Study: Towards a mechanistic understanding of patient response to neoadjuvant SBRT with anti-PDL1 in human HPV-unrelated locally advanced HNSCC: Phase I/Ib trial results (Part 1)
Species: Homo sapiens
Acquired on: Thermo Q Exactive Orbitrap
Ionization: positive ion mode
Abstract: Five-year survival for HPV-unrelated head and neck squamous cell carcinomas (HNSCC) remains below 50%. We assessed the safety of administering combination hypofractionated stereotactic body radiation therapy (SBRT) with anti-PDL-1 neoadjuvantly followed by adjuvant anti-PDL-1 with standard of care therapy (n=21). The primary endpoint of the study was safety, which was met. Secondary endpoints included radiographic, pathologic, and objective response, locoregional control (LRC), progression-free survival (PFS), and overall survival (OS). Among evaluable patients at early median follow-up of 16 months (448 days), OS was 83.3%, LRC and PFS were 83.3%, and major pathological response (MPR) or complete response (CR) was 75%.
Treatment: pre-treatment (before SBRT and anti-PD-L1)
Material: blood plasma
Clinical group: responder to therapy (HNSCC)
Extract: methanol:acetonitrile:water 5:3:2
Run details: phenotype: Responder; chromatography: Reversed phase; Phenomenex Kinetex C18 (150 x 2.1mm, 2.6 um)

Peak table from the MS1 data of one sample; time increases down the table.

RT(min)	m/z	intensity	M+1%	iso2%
4.03	94.547	2.3e5	-	-
4.03	115.017	7.3e4	-	-
4.03	131.023	6.3e4	-	-
4.03	110.072	6.0e4	-	-
4.03	194.118	5.8e4	-	-
4.03	144.043	5.7e4	-	-
4.03	667.175	4.2e4	-	-
4.03	280.162	4.1e4	-	-
4.03	128.042	3.7e4	-	-
4.04	138.480	6.3e4	-	-
4.04	171.006	5.7e4	-	-
4.05	112.520	2.0e5	-	-
4.06	111.067	4.3e4	-	-
4.06	162.076	3.6e4	-	-
4.07	115.017	5.0e4	-	-
4.07	196.154	4.9e4	-	-
4.07	70.041	4.4e4	-	-
4.07	137.096	3.5e4	-	-
4.07	115.964	3.3e5	-	-
4.07	149.071	5.8e4	-	-
4.07	485.112	5.4e4	-	-
4.07	228.232	3.6e4	-	-
4.08	112.520	1.8e5	-	-
4.08	87.056	8.5e4	-	-
4.08	537.166	7.3e4	-	-
4.08	161.050	4.8e4	-	-
4.08	151.005	4.2e4	-	-
4.08	81.071	3.7e4	-	-
4.09	201.972	3.3e4	-	-
4.09	154.050	3.3e4	-	-
4.10	328.983	5.0e4	-	-
4.10	142.962	3.4e4	-	-
4.10	660.837	6.8e4	-	-
4.10	113.108	5.9e4	-	-
4.10	103.039	5.1e4	-	-
4.10	137.065	4.4e4	-	-
4.10	94.066	4.3e4	-	-
4.10	126.537	4.3e4	-	-
4.10	127.112	2.9e4	-	-
4.11	112.062	3.4e4	-	-
4.12	151.112	3.1e4	-	-
4.13	173.078	1.4e5	-	-
4.13	182.033	5.5e4	-	-
4.13	155.081	3.8e4	-	-
4.13	144.138	3.4e4	-	-
4.13	215.984	8.4e4	-	-
4.13	111.081	3.0e4	-	-
4.14	156.984	8.7e4	-	-
4.14	241.104	7.7e4	-	-
4.14	133.086	3.6e4	-	-
4.14	521.136	3.5e4	-	-
4.14	241.216	3.0e4	-	-
4.14	198.010	8.1e4	-	-
4.15	71.061	4.2e4	-	-
4.15	132.066	3.6e4	-	-
4.16	184.003	4.7e4	-	-
4.16	114.067	3.6e5	-	-
4.16	185.023	7.6e4	-	-
4.16	241.002	5.0e4	-	-
4.16	332.206	4.4e4	-	-
4.16	201.976	4.1e4	-	-
4.16	188.979	4.0e4	-	-
4.16	128.082	3.9e4	-	-
4.16	533.938	3.9e4	-	-
4.16	158.117	3.7e4	-	-
4.16	331.915	3.7e4	-	-
4.16	297.242	3.5e4	-	-
4.16	189.959	3.3e4	-	-
4.16	83.040	3.2e4	-	-
4.16	169.997	3.1e4	-	-
4.16	198.992	3.0e4	-	-
4.17	509.189	6.7e4	-	-
4.17	156.077	4.3e4	-	-
4.17	612.184	4.2e4	-	-
4.17	510.186	4.1e4	-	-
4.17	171.006	3.7e4	-	-
4.17	224.128	2.7e4	-	-
4.17	113.024	2.7e4	-	-
4.18	103.039	5.4e4	-	-
4.18	185.989	2.9e4	-	-
4.19	201.972	2.8e4	-	-
4.19	155.070	2.7e4	-	-
4.21	94.547	1.2e5	-	-
4.22	213.185	3.1e4	-	-
4.22	247.943	2.5e4	-	-
4.23	141.102	2.7e4	-	-
4.23	667.176	3.5e4	-	-
4.23	167.081	3.3e4	-	-
4.23	510.185	3.2e4	-	-
4.23	108.056	2.9e4	-	-
4.23	127.972	2.4e4	-	-
4.23	253.216	2.4e4	-	-
4.24	94.546	1.5e5	-	-
4.24	90.009	1.1e5	-	-
4.24	190.993	1.1e5	-	-
4.24	112.520	8.0e4	-	-
4.24	83.537	2.9e4	-	-
4.24	85.048	2.7e4	-	-
4.24	126.537	4.1e4	-	-
4.24	106.050	4.0e4	-	-
4.24	162.076	2.8e4	-	-
4.24	170.118	2.7e4	-	-
4.24	129.102	2.5e4	-	-
4.26	162.998	1.5e5	-	-
4.26	207.985	3.7e4	-	-
4.26	198.001	3.5e4	-	-
4.26	143.154	3.4e4	-	-
4.26	216.018	2.7e4	-	-
4.26	197.117	2.4e4	-	-
4.27	183.102	2.8e4	-	-
4.27	107.086	2.2e4	-	-
4.27	150.027	2.2e4	-	-
4.29	129.102	2.2e4	-	-
4.30	99.014	1.6e5	-	-
4.30	94.547	8.6e4	-	-
4.30	73.066	2.4e4	-	-
4.30	87.100	2.3e4	-	-
4.30	97.065	2.1e4	-	-
4.31	142.962	2.8e4	-	-
4.31	121.102	2.6e4	-	-
4.31	149.060	2.2e4	-	-
4.34	90.009	5.0e4	-	-
4.34	196.126	3.3e4	-	-
4.34	332.206	2.7e4	-	-
4.34	150.077	2.7e4	-	-
4.34	197.154	2.6e4	-	-
4.34	612.161	2.5e4	-	-
4.34	183.138	2.5e4	-	-
4.34	200.991	2.4e4	-	-
4.34	135.970	2.3e4	-	-
4.34	133.101	2.2e4	-	-
4.34	128.062	2.1e4	-	-
4.34	124.059	2.0e4	-	-
4.34	182.092	1.9e4	-	-
4.35	165.994	2.7e4	-	-
4.35	166.050	2.4e4	-	-
4.35	391.108	2.3e4	-	-
4.35	198.001	2.3e4	-	-
4.35	129.074	2.1e4	-	-
4.35	232.980	2.0e4	-	-
4.35	253.216	2.0e4	-	-
4.36	331.284	2.4e4	-	-
4.36	209.154	2.5e4	-	-
4.36	538.144	2.4e4	-	-
4.37	109.029	2.3e4	-	-
4.37	429.088	2.0e4	-	-
4.38	183.985	3.0e4	-	-
4.38	129.102	2.2e4	-	-
4.38	129.091	2.0e4	-	-
4.40	130.123	2.5e4	-	-
4.40	97.065	2.1e4	-	-
4.40	126.537	2.9e4	-	-
4.40	85.048	2.4e4	-	-
4.44	108.056	2.5e4	-	-
4.44	188.100	2.3e4	-	-
4.44	71.061	2.1e4	-	-
4.44	107.071	2.0e4	-	-
4.44	140.034	2.5e4	-	-
4.45	108.518	4.6e4	-	-
4.45	176.030	4.3e4	-	-
4.45	198.001	3.1e4	-	-
4.45	85.085	2.7e4	-	-
4.45	149.060	2.6e4	-	-
4.45	107.086	2.6e4	-	-
4.45	115.029	2.6e4	-	-
4.45	128.062	2.5e4	-	-
4.45	109.065	1.8e4	-	-
4.46	138.091	2.3e4	-	-
4.46	192.976	1.9e4	-	-
4.47	184.097	2.8e4	-	-
4.47	129.139	2.6e4	-	-
4.47	180.102	2.4e4	-	-
4.48	174.128	2.7e4	-	-
4.48	201.972	2.1e4	-	-
4.48	521.137	2.0e4	-	-
4.49	112.520	2.5e4	-	-
4.50	510.185	2.7e4	-	-
4.50	332.207	2.6e4	-	-
4.50	197.117	2.1e4	-	-
4.50	132.531	2.0e4	-	-
4.50	185.117	1.8e4	-	-
4.50	236.149	2.8e4	-	-
4.50	90.977	2.6e4	-	-
4.50	538.145	2.5e4	-	-
4.50	194.081	2.3e4	-	-
4.50	435.170	2.3e4	-	-
4.50	129.102	2.2e4	-	-
4.51	179.107	2.4e4	-	-
4.51	150.077	2.1e4	-	-
4.52	69.034	2.3e4	-	-
4.52	391.108	2.1e4	-	-
4.52	142.962	2.0e4	-	-
4.53	140.982	2.1e4	-	-
4.54	205.107	2.5e4	-	-
4.54	129.091	1.7e4	-	-
4.56	133.101	2.5e4	-	-
4.56	201.972	2.1e4	-	-
4.58	236.939	2.0e4	-	-
4.62	658.224	2.8e4	-	-
4.62	159.962	2.3e4	-	-
